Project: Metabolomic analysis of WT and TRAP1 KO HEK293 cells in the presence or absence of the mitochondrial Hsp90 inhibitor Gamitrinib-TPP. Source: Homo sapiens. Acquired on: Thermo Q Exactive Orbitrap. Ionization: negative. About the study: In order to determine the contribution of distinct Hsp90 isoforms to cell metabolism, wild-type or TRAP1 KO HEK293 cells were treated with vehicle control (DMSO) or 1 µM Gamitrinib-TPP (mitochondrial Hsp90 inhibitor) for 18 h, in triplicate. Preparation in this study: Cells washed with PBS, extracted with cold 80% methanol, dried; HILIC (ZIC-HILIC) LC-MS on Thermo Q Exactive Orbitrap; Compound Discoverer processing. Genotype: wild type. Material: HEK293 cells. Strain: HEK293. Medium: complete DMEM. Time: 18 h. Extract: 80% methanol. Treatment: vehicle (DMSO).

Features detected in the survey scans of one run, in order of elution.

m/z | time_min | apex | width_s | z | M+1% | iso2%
352.890 | 12.69 | 2.3e5 | 5 | - | - | -
115.077 | 12.69 | 1.9e5 | 402 | - | - | -
364.945 | 12.69 | 1.3e5 | 6 | - | - | -
329.005 | 12.69 | 9.2e4 | 10 | - | - | -
148.033 | 12.69 | 9.1e4 | 17 | - | - | -
503.960 | 12.69 | 8.3e4 | 8 | - | - | -
88.012 | 12.69 | 6.5e4 | 488 | - | - | -
272.018 | 12.69 | 4.5e4 | 9 | - | - | -
665.221 | 12.69 | 3.6e4 | 24 | - | - | -
548.815 | 12.69 | 2.6e4 | 8 | - | - | -
73.030 | 12.71 | 2.6e5 | 56 | - | - | -
402.995 | 12.71 | 2.0e5 | 8 | - | - | -
424.966 | 12.71 | 1.2e5 | 9 | - | - | -
154.975 | 12.71 | 4.6e4 | 11 | - | - | -
98.044 | 12.71 | 4.1e4 | 56 | - | - | -
138.980 | 12.71 | 3.7e4 | 14 | - | - | -
111.031 | 12.71 | 2.8e4 | 55 | - | - | -
137.941 | 12.73 | 3.1e5 | 36 | - | - | -
96.944 | 12.73 | 1.8e5 | 21 | - | - | -
385.973 | 12.73 | 1.1e5 | 20 | - | - | -
170.997 | 12.73 | 8.8e4 | 160 | - | - | -
96.960 | 12.73 | 8.1e4 | 14 | - | - | -
124.991 | 12.73 | 6.4e4 | 50 | - | - | -
214.996 | 12.73 | 6.2e4 | 13 | - | - | -
192.023 | 12.73 | 4.9e4 | 10 | - | - | -
176.874 | 12.73 | 4.0e4 | 17 | - | - | -
120.032 | 12.73 | 3.1e4 | 6 | - | - | -
176.943 | 12.75 | 1.4e5 | 32 | - | - | -
184.986 | 12.75 | 4.8e4 | 17 | - | - | -
316.910 | 12.75 | 4.4e4 | 9 | - | - | -
296.895 | 12.75 | 4.4e4 | 50 | - | - | -
219.175 | 12.75 | 3.1e4 | 6 | - | - | -
245.007 | 12.78 | 1.4e5 | 15 | - | - | -
135.045 | 12.78 | 1.3e5 | 8 | - | - | -
612.807 | 12.78 | 5.1e4 | 15 | - | - | -
308.058 | 12.78 | 4.5e4 | 45 | - | - | -
184.062 | 12.78 | 4.2e4 | 33 | - | - | -
131.986 | 12.78 | 4.0e4 | 55 | - | - | -
73.233 | 12.78 | 4.0e4 | 23 | - | - | -
252.993 | 12.78 | 3.2e4 | 6 | - | - | -
159.965 | 12.78 | 3.0e4 | 27 | - | - | -
185.118 | 12.78 | 2.7e4 | 17 | - | - | -
198.918 | 12.80 | 3.3e5 | 48 | - | - | -
189.052 | 12.80 | 3.1e5 | 19 | 1 | 5 | -
158.925 | 12.80 | 2.9e5 | 23 | - | - | -
140.977 | 12.80 | 2.7e5 | 10 | - | - | -
608.839 | 12.80 | 1.8e5 | 24 | - | - | -
398.886 | 12.80 | 1.1e5 | 18 | - | - | -
392.905 | 12.80 | 7.4e4 | 19 | - | - | -
496.863 | 12.80 | 7.3e4 | 21 | - | - | -
139.980 | 12.80 | 7.0e4 | 23 | - | - | -
164.957 | 12.80 | 4.9e4 | 32 | - | - | -
526.833 | 12.80 | 4.6e4 | 26 | - | - | -
684.840 | 12.80 | 4.5e4 | 14 | - | - | -
187.002 | 12.80 | 3.4e4 | 15 | - | - | -
804.803 | 12.80 | 3.3e4 | 11 | - | - | -
122.966 | 12.80 | 3.2e4 | 17 | - | - | -
488.878 | 12.82 | 4.2e5 | 19 | - | - | -
134.943 | 12.82 | 3.6e5 | 23 | - | - | -
96.995 | 12.82 | 1.7e5 | 10 | - | - | -
113.044 | 12.82 | 1.2e5 | 25 | - | - | -
232.902 | 12.82 | 1.1e5 | 49 | - | - | -
192.014 | 12.82 | 1.0e5 | 24 | - | - | -
154.928 | 12.82 | 9.9e4 | 53 | - | - | -
280.036 | 12.82 | 8.4e4 | 15 | - | - | -
238.981 | 12.82 | 7.2e4 | 27 | - | - | -
538.819 | 12.82 | 4.7e4 | 27 | - | - | -
244.005 | 12.82 | 3.7e4 | 13 | - | - | -
289.999 | 12.82 | 3.7e4 | 13 | - | - | -
218.941 | 12.82 | 3.5e4 | 13 | - | - | -
218.933 | 12.82 | 3.0e4 | 13 | - | - | -
586.857 | 12.84 | 1.4e5 | 17 | - | - | -
96.945 | 12.84 | 1.3e5 | 8 | - | - | -
194.959 | 12.84 | 1.3e5 | 26 | - | - | -
176.930 | 12.84 | 1.2e5 | 19 | - | - | -
97.974 | 12.84 | 1.0e5 | 23 | - | - | -
195.020 | 12.84 | 9.7e4 | 10 | - | - | -
194.932 | 12.84 | 8.9e4 | 15 | - | - | -
176.951 | 12.84 | 8.4e4 | 17 | - | - | -
194.964 | 12.84 | 4.8e4 | 25 | - | - | -
176.999 | 12.84 | 3.7e4 | 10 | - | - | -
176.923 | 12.84 | 3.5e4 | 12 | - | - | -
205.072 | 12.84 | 3.0e4 | 19 | - | - | -
139.938 | 12.86 | 6.0e4 | 22 | - | - | -
175.025 | 12.86 | 5.2e4 | 17 | - | - | -
535.786 | 12.86 | 3.4e4 | 12 | - | - | -
322.045 | 12.86 | 3.2e4 | 13 | - | - | -
652.762 | 12.88 | 9.1e4 | 23 | - | - | -
454.976 | 12.88 | 4.2e4 | 18 | - | - | -
167.046 | 12.88 | 4.0e4 | 25 | - | - | -
149.024 | 12.88 | 4.0e4 | 230 | - | - | -
197.012 | 12.88 | 3.7e4 | 29 | - | - | -
150.056 | 12.88 | 3.3e4 | 13 | - | - | -
142.975 | 12.88 | 3.1e4 | 15 | - | - | -
84.009 | 12.88 | 2.9e4 | 18 | - | - | -
166.051 | 12.88 | 2.8e4 | 12 | - | - | -
220.943 | 12.88 | 2.8e4 | 14 | - | - | -
98.025 | 12.90 | 4.5e5 | 374 | - | - | -
135.045 | 12.90 | 1.3e5 | 6 | - | - | -
706.822 | 12.90 | 7.9e4 | 22 | - | - | -
730.768 | 12.90 | 5.7e4 | 32 | - | - | -
489.994 | 12.90 | 4.4e4 | 18 | - | - | -
276.937 | 12.90 | 3.9e4 | 26 | - | - | -
274.913 | 12.90 | 2.9e4 | 28 | - | - | -
198.893 | 12.90 | 2.5e4 | 21 | - | - | -
510.860 | 12.93 | 3.7e5 | 34 | - | - | -
330.880 | 12.93 | 1.0e5 | 48 | - | - | -
728.804 | 12.93 | 5.3e4 | 31 | - | - | -
260.026 | 12.93 | 4.9e4 | 14 | - | - | -
140.994 | 12.93 | 4.5e4 | 55 | - | - | -
414.886 | 12.93 | 4.2e4 | 37 | - | - | -
220.887 | 12.93 | 3.6e4 | 9 | - | - | -
828.748 | 12.93 | 3.3e4 | 12 | - | - | -
826.785 | 12.93 | 3.1e4 | 10 | - | - | -
357.000 | 12.95 | 2.2e5 | 22 | - | - | -
534.805 | 12.95 | 1.7e5 | 44 | - | - | -
162.956 | 12.95 | 4.5e4 | 25 | - | - | -
130.040 | 12.95 | 3.7e4 | 39 | - | - | -
156.042 | 12.95 | 2.8e4 | 39 | - | - | -
193.953 | 12.97 | 2.2e5 | 37 | - | - | -
423.161 | 12.97 | 5.3e4 | 35 | - | - | -
179.976 | 12.97 | 5.2e4 | 41 | - | - | -
512.862 | 12.97 | 3.5e4 | 6 | - | - | -
432.857 | 12.99 | 2.3e5 | 40 | - | - | -
630.824 | 12.99 | 9.9e4 | 43 | - | - | -
335.879 | 12.99 | 8.9e4 | 39 | - | - | -
160.025 | 12.99 | 7.3e4 | 16 | - | - | -
197.895 | 12.99 | 7.2e4 | 40 | - | - | -
572.792 | 12.99 | 6.8e4 | 30 | - | - | -
289.116 | 12.99 | 6.7e4 | 13 | - | - | -
409.146 | 12.99 | 4.4e4 | 36 | - | - | -
136.948 | 12.99 | 4.1e4 | 22 | - | - | -
154.995 | 12.99 | 2.8e4 | 17 | - | - | -
182.046 | 12.99 | 2.6e4 | 16 | - | - | -
96.961 | 13.01 | 8.8e4 | 12 | - | - | -
436.828 | 13.01 | 8.6e4 | 41 | - | - | -
194.901 | 13.01 | 4.6e4 | 14 | - | - | -
583.796 | 13.01 | 3.4e4 | 12 | - | - | -
156.925 | 13.01 | 2.6e4 | 16 | - | - | -
632.787 | 13.03 | 1.2e5 | 37 | - | - | -
178.884 | 13.03 | 4.7e4 | 13 | - | - | -
96.977 | 13.03 | 3.9e4 | 22 | - | - | -
554.781 | 13.03 | 3.4e4 | 23 | - | - | -
458.853 | 13.06 | 9.1e4 | 35 | - | - | -
152.047 | 13.06 | 2.8e4 | 53 | - | - | -
336.876 | 13.08 | 5.8e4 | 30 | - | - | -
212.024 | 13.08 | 4.8e4 | 12 | - | - | -
119.025 | 13.08 | 4.4e4 | 251 | - | - | -
134.025 | 13.08 | 3.6e4 | 26 | - | - | -
631.805 | 13.08 | 3.0e4 | 13 | - | - | -
474.813 | 13.10 | 1.5e5 | 25 | - | - | -
428.857 | 13.10 | 9.5e4 | 41 | - | - | -
172.025 | 13.10 | 8.2e4 | 18 | - | - | -
492.823 | 13.10 | 3.8e4 | 23 | - | - | -
652.805 | 13.10 | 3.3e4 | 27 | - | - | -
145.008 | 13.12 | 5.6e4 | 9 | - | - | -
457.857 | 13.12 | 2.9e4 | 21 | - | - | -
312.823 | 13.12 | 2.6e4 | 33 | - | - | -
241.060 | 13.14 | 1.3e5 | 37 | - | - | -
96.994 | 13.14 | 7.0e4 | 21 | - | - | -
104.035 | 13.14 | 3.0e4 | 16 | - | - | -
119.039 | 13.14 | 2.9e4 | 20 | - | - | -
302.958 | 13.14 | 2.8e4 | 10 | - | - | -
289.033 | 13.16 | 3.6e5 | 18 | 1 | 9 | -
284.948 | 13.16 | 2.0e5 | 14 | - | - | -
103.004 | 13.16 | 1.6e5 | 32 | - | - | -
365.120 | 13.16 | 5.7e4 | 16 | - | - | -
139.999 | 13.16 | 3.2e4 | 79 | - | - | -
219.175 | 13.16 | 3.1e4 | 23 | - | - | -
396.843 | 13.16 | 3.0e4 | 21 | - | - | -
412.857 | 13.16 | 2.9e4 | 22 | - | - | -
183.103 | 13.16 | 2.7e4 | 53 | - | - | -
394.846 | 13.19 | 3.4e5 | 54 | - | - | -
352.890 | 13.19 | 2.2e5 | 57 | - | - | -
387.010 | 13.19 | 1.5e5 | 17 | - | - | -
158.989 | 13.19 | 2.7e4 | 29 | - | - | -
156.991 | 13.21 | 3.7e5 | 356 | - | - | -
532.842 | 13.21 | 1.6e5 | 38 | - | - | -
133.008 | 13.21 | 8.8e4 | 4 | - | - | -
574.800 | 13.21 | 4.0e4 | 20 | - | - | -
752.753 | 13.21 | 3.9e4 | 29 | - | - | -
264.973 | 13.21 | 3.3e4 | 13 | - | - | -
133.053 | 13.23 | 4.5e4 | 22 | - | - | -
472.822 | 13.23 | 3.8e4 | 20 | - | - | -
164.035 | 13.23 | 2.9e4 | 37 | - | - | -
480.982 | 13.25 | 2.5e5 | 16 | 1 | 16 | -
356.862 | 13.25 | 1.0e5 | 21 | - | - | -
241.012 | 13.25 | 5.6e4 | 16 | - | - | -
280.983 | 13.25 | 5.5e4 | 18 | - | - | -
378.887 | 13.25 | 5.1e4 | 45 | - | - | -
173.009 | 13.25 | 4.8e4 | 22 | - | - | -
339.037 | 13.25 | 3.0e4 | 16 | - | - | -
188.057 | 13.27 | 7.4e4 | 13 | - | - | -
504.053 | 13.27 | 5.7e4 | 12 | - | - | -
450.838 | 13.27 | 4.0e4 | 32 | - | - | -
144.042 | 13.27 | 3.3e4 | 17 | - | - | -
231.995 | 13.27 | 3.3e4 | 14 | - | - | -
136.007 | 13.27 | 3.3e4 | 18 | - | - | -
99.028 | 13.27 | 3.0e4 | 42 | - | - | -
128.041 | 13.27 | 2.7e4 | 16 | - | - | -
